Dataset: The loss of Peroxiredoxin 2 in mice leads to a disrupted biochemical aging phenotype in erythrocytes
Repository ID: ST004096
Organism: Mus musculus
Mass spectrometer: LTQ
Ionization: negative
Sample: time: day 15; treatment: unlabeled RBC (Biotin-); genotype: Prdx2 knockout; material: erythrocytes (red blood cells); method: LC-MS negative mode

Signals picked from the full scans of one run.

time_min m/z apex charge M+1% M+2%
0.69 716.3 1.4e4 - - -
0.69 642.3 1.3e4 - - -
0.69 161.0 3.8e5 1 4 10
0.69 428.5 3.2e4 - - -
0.69 682.5 2.5e4 - - -
0.69 647.9 2.5e4 1 56 -
0.69 575.8 2.5e4 1 56 -
0.69 434.7 2.3e4 - - -
0.69 606.1 2.3e4 - - -
0.69 312.7 2.2e4 - - -
0.69 189.0 2.1e4 - - -
0.69 475.8 2.0e4 - - -
0.69 547.7 1.9e4 - - -
0.69 591.3 1.9e4 - - -
0.69 577.9 1.8e4 - - -
0.69 654.9 1.7e4 - - -
0.69 700.4 1.7e4 1 54 -
0.69 551.4 1.7e4 - - -
0.69 544.3 1.7e4 - - -
0.69 564.5 1.7e4 - - -
0.69 455.9 1.6e4 - - -
0.69 497.7 1.6e4 - - -
0.69 179.1 1.6e4 - - -
0.69 539.7 1.5e4 - - -
0.69 465.8 1.5e4 - - -
0.69 667.8 1.5e4 - - -
0.69 734.5 1.5e4 - - -
0.69 656.9 1.5e4 - - -
0.69 740.3 1.5e4 - - -
0.69 513.6 1.5e4 - - -
0.69 599.2 1.4e4 - - -
0.69 855.6 1.4e4 - - -
0.69 490.5 1.4e4 - - -
0.70 491.7 2.8e4 - - -
0.70 427.2 2.5e4 - - -
0.70 506.9 2.3e4 - - -
0.70 656.4 2.1e4 - - -
0.70 666.3 1.9e4 - - -
0.70 593.5 1.9e4 - - -
0.70 591.6 1.8e4 - - -
